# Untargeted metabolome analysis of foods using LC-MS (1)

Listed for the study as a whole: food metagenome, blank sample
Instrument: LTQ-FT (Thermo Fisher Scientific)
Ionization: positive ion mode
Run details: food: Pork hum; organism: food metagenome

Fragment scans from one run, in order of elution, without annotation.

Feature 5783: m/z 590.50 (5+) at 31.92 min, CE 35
* 347.8367   12
* 361.7866   12
* 500.3450   16
* 548.5705   27
* 552.8843   59
* 553.6439   14
* 557.4976   86
* 574.5841   33
* 578.1912   14
* 579.3966   41
* 628.0209   18
* 634.1276   36
* 635.2026   17
* 655.9454   13
* 657.7978   35
* 659.8665   15
* 685.3165   12
* 691.1850   13
* 704.4196   16
* 710.1696   20
* 722.4185   25
* 730.8849   33
* 736.8887   100
* 742.5736   47
* 743.4588   20
* 1884.5682   14
* 1896.0636   37
* 1912.7595   44
* 1924.7201   26
* 1946.2214   22
* 1962.8551   65
* 1963.9259   24
* 1965.5311   42
* 1980.0353   37
* 1983.4537   53
* 1996.3368   58

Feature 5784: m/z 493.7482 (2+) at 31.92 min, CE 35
* 282.1795   2
* 300.0611   5
* 310.1796   10
* 328.0402   21
* 329.2479   42
* 330.3081   4
* 386.8605   6
* 415.2276   24
* 416.1766   3
* 437.4418   18
* 438.2212   3
* 447.2807   4
* 456.5271   9
* 457.4216   10
* 475.5343   4
* 476.2602   6
* 485.0538   100
* 486.6342   4
* 512.1349   5
* 530.0837   9
* 572.2885   31
* 573.3846   6
* 576.3519   15
* 584.4761   3
* 640.0561   3
* 641.3068   7
* 658.0639   26
* 659.3693   68
* 660.4079   22
* 755.4798   2
* 772.5393   3

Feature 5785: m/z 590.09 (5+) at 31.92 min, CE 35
* 347.8685   20
* 425.5567   12
* 514.5084   13
* 551.8911   13
* 552.8563   100
* 557.5130   61
* 574.5662   26
* 577.6139   20
* 579.1938   59
* 580.3903   29
* 634.0267   52
* 634.9208   15
* 646.5352   12
* 651.7184   13
* 657.8352   29
* 660.6472   13
* 685.4853   12
* 690.3298   15
* 691.4072   16
* 694.5630   15
* 697.0991   12
* 703.9088   12
* 704.5859   13
* 722.2755   29
* 723.2293   13
* 730.6149   16
* 736.7340   93
* 742.6351   77
* 743.3150   12
* 750.6096   12
* 765.8505   15
* 771.6397   16
* 1919.0326   16
* 1959.9949   16
* 1964.6262   35
* 1970.7186   15

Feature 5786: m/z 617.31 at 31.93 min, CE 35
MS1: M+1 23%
* 260.1496   17
* 311.9736   4
* 340.1036   13
* 358.0804   23
* 359.2927   7
* 425.1191   22
* 443.2244   13
* 450.4883   3
* 453.2574   57
* 471.2220   100
* 554.7391   3
* 557.3947   4
* 563.0491   3
* 564.3174   5
* 567.2870   6
* 572.4100   4
* 573.6069   4
* 578.6436   4
* 581.3310   3
* 584.1430   6
* 585.1539   4
* 586.4023   4
* 587.3813   3
* 588.7440   4
* 589.6456   3
* 590.6084   3
* 593.0429   3
* 598.9103   32
* 599.5532   19
* 600.6877   9
* 603.8452   7
* 604.5164   5
* 606.4489   9
* 608.3319   11
* 609.0992   4
* 609.9274   3

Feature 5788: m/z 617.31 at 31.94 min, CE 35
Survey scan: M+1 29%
* 260.2507   18
* 312.2251   2
* 340.1616   14
* 358.1282   19
* 359.3585   6
* 369.3439   3
* 425.0121   18
* 443.2490   11
* 453.2306   63
* 471.1876   100
* 501.5115   4
* 502.3864   4
* 554.5777   3
* 560.1490   2
* 563.1862   5
* 572.5124   3
* 576.2182   2
* 576.8987   4
* 581.2737   5
* 583.1462   4
* 584.7894   5
* 586.2979   4
* 593.3025   6
* 596.3105   3
* 598.6964   15
* 599.3952   39
* 600.4127   3
* 601.9474   4
* 602.8266   6
* 604.4371   11
* 606.7076   3
* 607.7414   4
* 608.4858   4
* 609.0933   7
* 610.1114   4

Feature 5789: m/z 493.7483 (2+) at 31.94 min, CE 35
* 299.9005   5
* 310.1104   9
* 311.1370   4
* 328.0778   29
* 329.2524   53
* 330.3310   6
* 386.8206   7
* 415.1379   24
* 416.2440   4
* 437.4861   22
* 447.5838   4
* 456.3571   19
* 457.3822   10
* 475.9468   15
* 482.5844   3
* 484.9888   100
* 486.1216   4
* 512.1201   6
* 529.9772   10
* 545.2001   6
* 555.5105   3
* 562.6368   3
* 569.3726   6
* 571.7283   7
* 572.4670   33
* 573.4368   5
* 576.0214   6
* 576.6599   21
* 584.0336   3
* 587.7858   2
* 640.2396   4
* 641.3134   4
* 658.0929   30
* 659.3850   84
* 660.5177   23
* 772.5764   6

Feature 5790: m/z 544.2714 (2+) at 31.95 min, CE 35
* 310.0892   10
* 328.0535   24
* 329.3072   43
* 415.1863   14
* 457.4653   12
* 487.8093   10
* 498.3391   15
* 504.7982   11
* 506.9275   12
* 511.0298   8
* 515.8769   12
* 516.6261   8
* 517.6219   6
* 526.3154   100
* 527.3676   6
* 531.1108   6
* 531.9251   6
* 535.3555   38
* 536.3130   6
* 572.3513   12
* 586.9064   6
* 593.0267   6
* 598.0544   17
* 605.7742   15
* 613.3500   12
* 614.3796   7
* 625.4044   11
* 631.2715   21
* 643.5239   5
* 646.3639   6
* 672.2422   9
* 673.4281   21
* 724.4460   14
* 742.5201   6
* 759.2428   36
* 760.4415   64

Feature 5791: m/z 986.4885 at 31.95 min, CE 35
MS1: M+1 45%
* 312.1512   5
* 328.1662   3
* 329.3146   8
* 347.2835   2
* 364.3924   3
* 365.4084   2
* 422.2813   6
* 439.3220   19
* 440.3775   21
* 441.3038   3
* 457.3594   100
* 458.4055   19
* 527.2473   2
* 554.6121   2
* 572.3975   6
* 642.4661   5
* 755.4208   4
* 772.6808   2
* 883.5212   2
* 901.2402   4
* 911.5691   18
* 912.4747   5
* 929.5359   5
* 930.5985   3
* 936.6906   2
* 942.6373   14
* 943.5856   7
* 944.4994   5
* 945.4995   2
* 950.5872   2
* 951.5750   2
* 956.6689   4
* 968.5845   43
* 969.5496   30
* 970.5729   3

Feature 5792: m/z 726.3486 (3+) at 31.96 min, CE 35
* 502.3203   6
* 544.9466   7
* 601.9579   9
* 645.0613   12
* 657.6884   7
* 666.4525   15
* 667.3923   6
* 673.3453   19
* 676.6734   10
* 682.3210   14
* 682.9294   18
* 701.6568   7
* 707.7563   8
* 709.6400   7
* 713.6828   16
* 715.0825   19
* 735.4932   6
* 773.3304   6
* 782.2914   12
* 829.7454   6
* 838.4519   15
* 839.2785   13
* 846.4656   9
* 894.2251   16
* 902.7163   52
* 903.4894   9
* 966.5020   29
* 967.2313   23
* 1014.3940   12
* 1023.2866   100
* 1024.1188   20
* 1089.5579   6
* 1935.5573   17
* 1943.7299   11
* 1945.1858   10
* 1981.9036   17

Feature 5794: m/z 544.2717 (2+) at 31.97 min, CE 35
* 310.2155   9
* 328.1722   11
* 329.2393   51
* 415.1602   13
* 437.3739   10
* 457.3340   14
* 487.9551   7
* 498.2934   22
* 504.6797   14
* 506.7813   15
* 510.7254   5
* 515.9863   9
* 517.5684   10
* 523.3735   6
* 526.3396   100
* 527.2158   5
* 534.3431   5
* 535.3817   23
* 570.4454   8
* 572.4402   20
* 598.1268   7
* 601.7990   5
* 613.1907   12
* 615.0723   7
* 631.2070   25
* 632.2679   5
* 639.5944   7
* 672.4555   12
* 673.4222   21
* 685.5095   5
* 723.9952   5
* 724.6650   6
* 741.3337   8
* 742.3655   5
* 759.1785   27
* 760.4539   54

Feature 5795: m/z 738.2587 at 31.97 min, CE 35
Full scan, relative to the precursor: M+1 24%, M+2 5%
* 332.2242   4
* 370.8641   3
* 406.9760   3
* 424.0759   3
* 425.1450   3
* 443.3068   7
* 460.2257   5
* 461.1673   6
* 469.7119   4
* 513.2474   3
* 537.2974   3
* 553.0000   3
* 558.3745   4
* 572.0808   5
* 580.7896   4
* 589.1801   36
* 590.2001   100
* 590.9814   3
* 592.5005   5
* 607.2609   3
* 609.4758   6
* 610.3519   13
* 634.5781   3
* 675.0512   3
* 675.6682   4
* 695.3128   4
* 698.9363   3
* 701.0246   4
* 703.2296   15
* 704.3987   5
* 714.1777   5
* 721.1676   37
* 722.2653   5
* 724.7939   3
* 727.5630   4
* 729.8990   4

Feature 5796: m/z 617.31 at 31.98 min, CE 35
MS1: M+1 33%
* 243.2164   5
* 260.1123   20
* 286.1656   3
* 340.0244   12
* 358.1346   32
* 359.3535   10
* 424.3762   6
* 425.1047   20
* 443.1639   19
* 453.1324   85
* 471.2034   100
* 476.0379   5
* 502.2935   5
* 505.1680   10
* 513.6534   4
* 531.4369   5
* 534.4902   3
* 564.6374   4
* 569.8595   5
* 572.0490   4
* 573.1175   5
* 575.7130   3
* 581.4902   6
* 583.0733   6
* 585.7619   4
* 589.9964   5
* 592.1711   3
* 595.5930   3
* 596.7040   4
* 599.2220   44
* 600.3240   8
* 601.2548   5
* 601.9318   7
* 603.8452   8
* 608.1426   16
* 608.9822   18

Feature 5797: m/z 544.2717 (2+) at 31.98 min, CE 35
* 310.1676   10
* 328.2405   16
* 329.3055   40
* 330.2838   3
* 415.2127   14
* 437.3698   6
* 457.3816   9
* 478.8936   4
* 487.9274   8
* 498.1182   18
* 504.8846   5
* 507.0208   10
* 515.5328   4
* 516.1758   5
* 517.2784   3
* 523.6481   7
* 526.5263   100
* 527.8915   3
* 535.5008   34
* 570.6865   3
* 572.3762   16
* 598.2252   15
* 613.2315   9
* 631.0521   16
* 632.1174   4
* 672.9484   4
* 673.5521   13
* 674.4907   4
* 724.4899   8
* 725.5259   4
* 741.2980   5
* 742.5071   5
* 759.1229   25
* 760.4228   45
* 761.5019   14
* 856.4116   3

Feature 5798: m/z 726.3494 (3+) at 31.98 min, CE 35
* 502.3534   9
* 666.7265   19
* 673.3849   10
* 676.6943   30
* 682.6814   32
* 696.4797   11
* 709.3869   15
* 713.6137   17
* 715.1287   16
* 716.7847   17
* 781.9888   16
* 809.9703   11
* 829.9817   17
* 838.6867   22
* 846.4586   15
* 902.5060   36
* 903.1371   34
* 966.5608   33
* 967.2286   11
* 1014.5307   9
* 1023.3821   100
* 1888.4773   15
* 1909.9576   14
* 1920.6614   16
* 1925.6506   23
* 1943.0188   11
* 1951.2654   20
* 1954.9901   9
* 1964.1112   80
* 1965.2955   10
* 1970.5221   60
* 1981.4882   14
* 1982.9656   10
* 1985.7209   53
* 1991.0432   15
* 1994.9569   33

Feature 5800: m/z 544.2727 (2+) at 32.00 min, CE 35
* 300.1638   3
* 310.0995   8
* 327.9860   13
* 329.3314   51
* 415.2776   22
* 455.3399   3
* 457.4188   10
* 487.9863   5
* 498.0028   18
* 504.7696   11
* 506.8278   9
* 515.5678   4
* 516.1837   8
* 517.5077   6
* 520.3480   4
* 523.2730   6
* 525.7371   3
* 526.4012   100
* 527.7817   6
* 532.1093   5
* 535.3296   34
* 572.4072   21
* 593.8794   4
* 597.8593   6
* 613.4265   14
* 620.9513   5
* 631.0661   21
* 646.1135   6
* 658.8528   4
* 672.2557   6
* 673.3907   26
* 724.4459   8
* 741.1956   8
* 742.6113   8
* 759.1312   40
* 760.4323   67

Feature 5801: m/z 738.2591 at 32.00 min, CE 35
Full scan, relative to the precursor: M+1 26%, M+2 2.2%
* 332.0228   3
* 357.2932   2
* 378.9725   3
* 408.2279   6
* 424.2351   3
* 442.2357   4
* 460.0964   11
* 461.2595   19
* 470.5178   9
* 554.4293   6
* 555.4659   4
* 562.3416   4
* 572.1078   12
* 573.1367   10
* 579.1122   7
* 589.1939   27
* 590.3270   100
* 603.2578   10
* 609.7394   8
* 610.5322   6
* 640.8953   7
* 660.4846   2
* 665.7397   8
* 674.9120   6
* 690.9308   6
* 693.9211   30
* 695.4653   3
* 696.1663   7
* 703.4985   4
* 705.0921   9
* 721.1013   54
* 721.8749   11
* 723.3201   6
* 724.6500   6

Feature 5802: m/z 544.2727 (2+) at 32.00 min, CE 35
* 310.0558   5
* 328.0004   22
* 329.2688   48
* 330.3293   3
* 415.1596   13
* 437.5524   4
* 457.4587   7
* 487.8696   7
* 498.1990   20
* 499.1765   3
* 504.7582   9
* 507.0884   8
* 516.1273   6
* 524.1003   6
* 526.5721   100
* 528.1586   3
* 535.4274   37
* 572.4050   18
* 573.3541   5
* 598.0618   7
* 605.6318   4
* 613.2339   9
* 631.2697   14
* 632.2486   5
* 654.1956   3
* 672.6921   8
* 673.4951   17
* 674.4827   4
* 724.3302   8
* 725.5215   4
* 741.4073   6
* 742.4930   8
* 759.1566   37
* 760.4184   54
* 761.4993   12
* 873.5396   3

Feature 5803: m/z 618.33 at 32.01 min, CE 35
* 244.0734   6
* 260.1821   21
* 340.0220   10
* 358.0732   17
* 359.0753   15
* 376.2205   7
* 425.1443   10
* 426.0798   9
* 447.3714   5
* 453.1173   56
* 454.2162   15
* 456.3563   16
* 471.1905   100
* 472.2513   29
* 489.3325   10
* 513.3719   6
* 525.5368   5
* 531.5941   11
* 559.8397   5
* 565.3287   5
* 568.6776   30
* 569.4127   9
* 574.5184   62
* 576.6691   8
* 581.4698   12
* 585.4026   5
* 591.3115   5
* 598.6271   6
* 599.2866   45
* 600.2936   13
* 601.2737   9
* 602.1686   6
* 606.9891   56
* 608.1763   5
* 609.1360   22
* 609.9049   11

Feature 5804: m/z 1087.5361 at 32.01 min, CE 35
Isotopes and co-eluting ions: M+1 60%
* 347.2559   3
* 364.2880   3
* 422.3574   2
* 432.0846   4
* 439.4886   12
* 440.3872   11
* 457.3950   100
* 498.5283   3
* 554.3401   5
* 595.4182   4
* 613.3054   4
* 667.0972   2
* 698.6649   2
* 705.0673   3
* 741.5509   2
* 760.4978   3
* 829.3912   2
* 924.6893   7
* 932.4415   4
* 940.7289   3
* 950.2207   3
* 951.6663   3
* 956.3014   4
* 956.9122   3
* 984.4021   3
* 1002.8022   3
* 1012.7081   12
* 1025.5247   3
* 1030.5856   8
* 1038.2911   6
* 1043.5873   48
* 1045.4966   5
* 1057.6003   3
* 1068.6735   3
* 1069.6736   60
* 1070.8344   2

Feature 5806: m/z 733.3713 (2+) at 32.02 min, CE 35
* 322.1915   6
* 337.1539   4
* 339.2239   6
* 365.1236   7
* 436.3400   6
* 464.3968   12
* 481.2606   4
* 493.6034   5
* 599.7682   7
* 607.6271   4
* 656.3920   4
* 694.8052   5
* 715.1919   6
* 715.9373   7
* 723.1647   6
* 724.4172   4
* 759.5838   7
* 790.4619   4
* 797.3643   5
* 817.4852   4
* 833.3597   7
* 838.7756   7
* 865.5665   5
* 922.2766   4
* 952.6093   4
* 953.2945   5
* 967.6470   5
* 977.6767   4
* 985.5761   100
* 986.6738   30
* 1099.6270   60
* 1100.7024   25
* 1177.0472   4
* 1194.6545   6
* 1198.7858   10
* 1199.9072   4

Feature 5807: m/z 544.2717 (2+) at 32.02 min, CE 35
* 299.9263   3
* 310.0529   5
* 328.0917   17
* 329.2653   44
* 330.1887   5
* 415.2349   15
* 416.2703   3
* 437.2751   5
* 457.3833   12
* 480.2009   3
* 488.0259   9
* 498.1143   21
* 499.1451   2
* 504.8230   5
* 507.0301   7
* 516.0319   10
* 517.2328   4
* 517.9880   3
* 526.4606   100
* 527.5573   6
* 530.2637   2
* 532.9255   4
* 535.5010   42
* 572.4633   15
* 598.5759   3
* 613.1852   8
* 631.1666   20
* 632.1904   4
* 673.2244   21
* 674.4017   5
* 724.4647   7
* 741.2701   6
* 742.4373   8
* 759.1740   33
* 760.3843   59
* 761.5734   13

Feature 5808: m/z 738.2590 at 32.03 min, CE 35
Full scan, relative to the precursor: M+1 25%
* 295.2202   5
* 297.1210   8
* 407.3627   3
* 414.4086   5
* 442.5269   2
* 459.9030   2
* 461.1129   12
* 506.5314   3
* 523.9085   3
* 554.3693   2
* 555.3802   3
* 571.4822   4
* 572.2554   7
* 573.0965   3
* 589.3724   30
* 590.2817   100
* 607.9050   4
* 609.2373   10
* 610.1086   6
* 615.6949   3
* 671.0508   21
* 680.2134   4
* 681.5926   3
* 686.2361   3
* 688.6839   3
* 689.6118   14
* 696.1909   4
* 702.7476   2
* 703.5143   9
* 720.2372   5
* 721.1420   35
* 726.8516   4
* 731.1520   5

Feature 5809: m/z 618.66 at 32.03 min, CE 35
* 244.0266   9
* 359.3261   5
* 376.2068   9
* 454.1318   22
* 455.4315   6
* 456.3751   22
* 471.2822   8
* 472.1868   36
* 489.3596   20
* 490.3816   6
* 493.7643   7
* 503.7839   7
* 531.5383   13
* 536.6670   6
* 538.2033   12
* 563.0587   7
* 565.2410   14
* 566.1853   5
* 568.8022   34
* 569.5567   15
* 571.8965   6
* 572.9791   9
* 574.6264   100
* 585.8420   8
* 594.1326   6
* 595.7394   8
* 598.3415   6
* 600.2459   11
* 601.0330   14
* 601.8826   8
* 603.4627   8
* 604.8736   9
* 606.8516   39
* 607.6778   44
* 609.0579   17
* 610.0181   11

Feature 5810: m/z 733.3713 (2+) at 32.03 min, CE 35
* 272.1815   6
* 337.2128   5
* 339.1531   10
* 359.2277   6
* 365.1640   9
* 367.2252   11
* 416.3973   4
* 436.1565   8
* 464.2531   14
* 465.2209   6
* 481.1401   5
* 493.4252   5
* 544.5226   6
* 550.3552   5
* 672.4170   5
* 690.4759   5
* 707.7331   9
* 716.1193   11
* 717.2565   4
* 724.4749   13
* 759.5744   9
* 760.7224   6
* 865.9929   7
* 891.2141   5
* 953.0574   6
* 985.4993   100
* 986.6308   40
* 987.6548   10
* 1050.5017   7
* 1082.0253   4
* 1099.5991   67
* 1100.6206   32
* 1101.4114   5
* 1177.5498   7
* 1194.4041   6
* 1198.6836   7

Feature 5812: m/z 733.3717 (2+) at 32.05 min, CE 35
* 272.1914   5
* 337.2175   4
* 339.3364   7
* 365.1633   6
* 367.2346   8
* 416.3965   7
* 436.4327   9
* 464.2129   7
* 481.4404   8
* 493.4284   8
* 544.4039   6
* 658.8837   4
* 672.3287   4
* 683.3201   4
* 690.3400   3
* 707.6319   5
* 716.3825   6
* 724.3307   6
* 725.1235   3
* 759.5023   7
* 796.8095   3
* 833.8608   4
* 844.8111   5
* 861.7947   3
* 880.1354   4
* 922.5369   5
* 952.1091   9
* 952.7800   3
* 967.5389   5
* 985.5746   100
* 986.6497   42
* 1050.4108   5
* 1099.5688   63
* 1100.5776   18
* 1194.6040   5
* 1198.7440   9

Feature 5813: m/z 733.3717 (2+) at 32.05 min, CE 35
* 272.2169   4
* 337.1796   5
* 339.2047   11
* 365.1095   11
* 367.2443   6
* 416.3763   6
* 436.4088   8
* 464.2415   13
* 481.2565   5
* 493.4355   10
* 657.2995   4
* 701.6705   9
* 716.2636   11
* 723.3480   4
* 724.2894   4
* 724.9258   4
* 725.5632   6
* 759.5023   6
* 791.4758   4
* 838.8082   5
* 846.3087   5
* 888.3893   5
* 929.4943   4
* 952.6584   8
* 968.5236   5
* 985.5632   100
* 986.5872   43
* 987.6851   10
* 1050.6426   5
* 1099.5798   61
* 1100.6035   38
* 1101.7241   6
* 1194.6746   9
* 1195.6903   5
* 1198.5278   7
* 1199.7018   6

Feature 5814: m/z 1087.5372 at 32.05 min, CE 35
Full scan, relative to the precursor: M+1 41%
* 312.2486   6
* 364.8719   4
* 404.2928   3
* 415.1812   2
* 422.3909   3
* 423.3815   3
* 432.2494   2
* 439.2781   25
* 440.3310   10
* 457.4211   100
* 479.7923   4
* 498.1133   4
* 591.4781   5
* 613.2438   4
* 656.2209   4
* 743.3774   9
* 760.7081   3
* 956.9236   7
* 957.8833   2
* 974.9749   3
* 995.0659   2
* 1012.6367   9
* 1025.6960   2
* 1030.5236   4
* 1040.0251   3
* 1043.6970   55
* 1045.4917   4
* 1057.6932   4
* 1066.9924   13
* 1069.7223   61
* 1070.7406   6
* 1076.0394   5

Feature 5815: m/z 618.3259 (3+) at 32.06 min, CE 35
* 244.0407   7
* 359.3069   7
* 454.1548   6
* 456.3203   13
* 457.0344   6
* 472.2329   12
* 489.3290   12
* 531.5300   13
* 567.3303   6
* 568.7049   16
* 569.8919   6
* 574.6528   61
* 593.8464   7
* 600.3757   7
* 603.6010   6
* 606.2316   7
* 607.1752   51
* 608.9158   11
* 633.7966   13
* 673.9567   7
* 683.2252   62
* 684.1786   5
* 730.8065   15
* 739.6637   82
* 740.5496   14
* 751.7346   6
* 780.6912   45
* 782.0812   6
* 783.8852   10
* 787.4828   7
* 788.3149   16
* 796.8412   71
* 852.4773   23
* 858.7391   18
* 861.3199   100
* 862.1456   15

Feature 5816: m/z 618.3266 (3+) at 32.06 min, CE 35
* 260.1946   8
* 358.1434   10
* 359.2360   7
* 425.1368   7
* 453.1578   26
* 454.1700   8
* 456.2440   11
* 456.9473   7
* 471.1685   48
* 472.2563   13
* 489.3140   7
* 531.7602   7
* 564.8439   7
* 568.9975   15
* 574.5961   58
* 593.7863   8
* 599.2971   19
* 600.4269   10
* 601.5977   10
* 606.9865   40
* 609.3099   10
* 673.9475   9
* 674.7030   10
* 683.2128   50
* 721.6374   7
* 730.5789   7
* 739.7056   80
* 774.1359   9
* 780.5522   28
* 781.3391   7
* 788.3048   9
* 796.7336   42
* 852.3945   20
* 858.7626   13
* 861.2922   100
* 942.4393   7

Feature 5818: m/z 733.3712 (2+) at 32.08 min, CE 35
* 272.2092   4
* 337.1708   5
* 339.3672   5
* 365.1266   11
* 367.2371   5
* 416.2869   9
* 419.2587   5
* 436.2852   9
* 464.1999   14
* 481.3159   8
* 493.5959   5
* 544.5095   5
* 600.1533   3
* 658.4348   4
* 702.5107   4
* 707.5901   4
* 714.1958   5
* 715.7339   4
* 718.9450   4
* 724.4055   4
* 759.4172   12
* 799.0764   4
* 812.4182   6
* 839.7277   7
* 845.2438   4
* 866.1408   3
* 891.8931   4
* 922.2756   5
* 952.2280   10
* 985.5618   100
* 986.7130   39
* 1050.6151   4
* 1099.6316   76
* 1100.6128   29
* 1194.5554   7
* 1198.7510   6

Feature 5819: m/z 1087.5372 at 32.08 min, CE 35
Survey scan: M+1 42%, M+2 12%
* 312.3124   3
* 329.2906   5
* 344.9673   2
* 364.4026   5
* 422.3243   4
* 439.2225   18
* 440.2926   16
* 457.3884   100
* 498.1333   5
* 572.4376   4
* 595.2728   4
* 612.2592   2
* 655.6162   3
* 673.3979   3
* 726.5359   3
* 743.2986   8
* 760.6111   4
* 838.6663   2
* 857.7159   2
* 873.5404   3
* 922.5365   2
* 935.5201   3
* 956.4863   3
* 974.6632   2
* 984.5391   3
* 1012.6774   25
* 1025.5996   3
* 1030.4840   8
* 1041.8755   2
* 1043.5190   49
* 1045.4895   5
* 1051.6395   5
* 1057.6257   8
* 1060.3495   3
* 1069.6284   91
* 1070.6141   8

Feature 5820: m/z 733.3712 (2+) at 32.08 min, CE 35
* 268.1057   4
* 272.1346   7
* 337.1746   7
* 339.1744   8
* 365.0607   15
* 367.1852   6
* 416.4416   10
* 419.1675   5
* 436.1783   9
* 464.3116   12
* 465.3187   5
* 481.3549   8
* 493.4307   6
* 550.4639   5
* 624.2325   6
* 658.2736   4
* 672.6158   6
* 692.6194   10
* 707.7296   7
* 724.6202   14
* 759.4893   12
* 805.7746   4
* 832.2296   4
* 839.5032   10
* 953.1520   4
* 985.5645   100
* 986.6047   35
* 987.6184   13
* 1050.4636   5
* 1099.5679   63
* 1100.6023   33
* 1101.7689   8
* 1177.4403   6
* 1194.5852   9
* 1198.7170   6
* 1199.6315   9

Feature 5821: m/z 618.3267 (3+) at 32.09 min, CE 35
* 260.0395   8
* 358.1947   10
* 359.3037   12
* 453.1474   22
* 454.2650   8
* 456.5337   17
* 471.1756   39
* 472.2902   17
* 489.2831   9
* 568.9326   30
* 574.5137   72
* 593.3920   16
* 594.1629   18
* 595.5524   8
* 599.3069   17
* 603.0844   11
* 607.0680   72
* 608.6666   23
* 610.0747   9
* 633.6845   22
* 673.8600   10
* 683.1870   78
* 726.2211   13
* 730.3802   14
* 731.1242   9
* 739.5272   68
* 740.1370   33
* 774.6674   9
* 780.3241   28
* 781.2166   17
* 787.7029   11
* 796.7595   44
* 852.3318   21
* 858.4991   15
* 859.2402   9
* 861.2443   100

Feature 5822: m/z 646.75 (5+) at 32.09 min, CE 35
* 609.1186   100
* 610.2298   3
* 610.9980   2
* 612.3094   4
* 629.2014   4
* 633.6689   6
* 634.2949   31
* 635.2307   3
* 711.8179   2
* 719.0209   12
* 748.4298   2
* 753.4250   5
* 756.9329   5
* 761.0266   73
* 762.0166   4
* 781.2458   3
* 844.8985   2
* 853.5444   4
* 1910.2424   3
* 1932.8835   3
* 1954.1420   6
* 1958.6339   4
* 1977.9939   2
* 1980.7341   5
* 1985.2081   5
* 1994.4465   11
* 1998.2073   4

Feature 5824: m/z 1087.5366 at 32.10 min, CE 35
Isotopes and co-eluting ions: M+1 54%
* 364.3073   5
* 381.2857   4
* 397.2841   7
* 398.0660   6
* 414.3264   4
* 422.4170   9
* 423.3484   4
* 439.4061   27
* 440.3391   27
* 441.3306   6
* 457.3666   100
* 458.2488   26
* 500.3313   5
* 511.3420   7
* 554.5128   5
* 572.7308   7
* 573.6995   5
* 577.8195   4
* 586.9540   8
* 612.5321   6
* 743.6771   4
* 826.6907   5
* 919.0671   5
* 941.4572   7
* 999.1913   4
* 1012.7024   16
* 1013.7305   12
* 1026.7347   5
* 1043.5331   34
* 1044.6289   31
* 1045.8492   4
* 1052.7418   4
* 1057.5576   7
* 1069.6189   75
* 1070.7491   68
* 1071.9344   9

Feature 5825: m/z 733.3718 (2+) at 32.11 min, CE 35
* 267.9561   8
* 272.2057   4
* 339.3527   10
* 365.1169   9
* 367.1560   7
* 416.2783   4
* 419.0909   7
* 436.1724   9
* 463.5572   5
* 464.2761   19
* 481.3072   12
* 544.3762   6
* 707.4221   7
* 716.2607   8
* 717.3430   9
* 722.8032   4
* 724.5640   18
* 725.4638   7
* 759.4198   9
* 760.4094   4
* 773.3769   5
* 831.0617   5
* 838.8224   6
* 888.5544   4
* 985.5165   100
* 986.5518   53
* 987.5649   26
* 1033.4308   5
* 1050.5673   7
* 1099.6130   72
* 1100.6681   33
* 1101.5483   16
* 1177.5265   4
* 1194.6918   9
* 1198.6086   11
* 1199.6611   7

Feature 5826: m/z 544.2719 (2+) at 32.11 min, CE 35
* 310.1246   7
* 328.0647   17
* 329.2334   60
* 330.2703   11
* 415.1979   17
* 416.2021   4
* 437.2695   4
* 457.3442   12
* 458.4771   3
* 488.0063   8
* 498.1376   13
* 499.1613   5
* 506.9509   19
* 516.0871   12
* 517.1177   4
* 518.1020   6
* 526.3854   100
* 527.0626   70
* 535.5336   67
* 536.5015   5
* 572.3558   15
* 573.4736   5
* 613.0832   10
* 614.1344   3
* 631.0959   25
* 632.1459   7
* 673.3391   17
* 674.4340   8
* 724.4589   10
* 725.4183   4
* 741.3500   6
* 742.4193   9
* 743.3393   5
* 759.1840   40
* 760.3727   68
* 761.4558   23

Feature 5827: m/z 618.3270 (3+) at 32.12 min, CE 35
* 376.3198   8
* 456.3799   14
* 472.2249   14
* 489.2877   11
* 564.8275   8
* 565.8917   9
* 569.1885   31
* 574.6699   50
* 575.3062   26
* 593.8250   14
* 603.3324   9
* 607.0475   42
* 607.6540   15
* 609.6797   7
* 633.7468   17
* 674.2215   9
* 683.2585   89
* 684.2936   7
* 730.8568   12
* 739.6972   100
* 740.7094   20
* 787.2789   10
* 788.2986   14
* 796.7817   54
* 797.6468   13
* 843.9006   8
* 852.3115   19
* 853.5330   12
* 858.5512   17
* 861.0184   54
* 861.7986   62
* 862.6606   7
* 942.4669   8
* 1823.8000   8
* 1830.2057   10
* 1833.7823   10

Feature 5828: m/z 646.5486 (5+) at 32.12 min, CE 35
* 571.0486   4
* 577.6248   3
* 582.7339   4
* 602.3763   3
* 605.4199   3
* 609.0818   100
* 610.2161   8
* 617.9425   4
* 619.6955   4
* 626.3063   4
* 629.4843   3
* 630.6921   6
* 632.5790   5
* 634.3055   47
* 635.1593   7
* 635.9694   4
* 637.0469   7
* 690.8084   4
* 708.7390   5
* 718.9260   13
* 753.1982   6
* 757.1470   6
* 757.8453   4
* 760.9533   91
* 766.0223   3
* 781.4311   6
* 856.0960   3
* 1869.4156   12
* 1915.1951   4
* 1931.2552   4
* 1935.0912   3
* 1943.6757   42
* 1970.6993   4
* 1971.5559   3
* 1973.8563   4
* 1985.7854   4

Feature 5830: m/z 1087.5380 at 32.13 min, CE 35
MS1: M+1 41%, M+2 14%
* 328.0820   4
* 329.3584   4
* 364.3348   7
* 395.8948   3
* 421.2845   3
* 439.3181   14
* 440.4280   19
* 441.4619   9
* 457.3511   100
* 458.3445   38
* 555.4216   3
* 572.6150   3
* 632.3074   3
* 656.3225   8
* 743.5826   5
* 760.3482   5
* 856.4395   3
* 873.5500   3
* 926.1827   3
* 985.9011   3
* 990.6317   3
* 995.6672   3
* 1012.4189   11
* 1013.5474   8
* 1028.5947   5
* 1030.6355   5
* 1031.4387   4
* 1040.0598   3
* 1043.5707   38
* 1044.6689   38
* 1046.9012   4
* 1052.7618   5
* 1058.7877   4
* 1059.5874   5
* 1069.6421   43
* 1070.6172   66
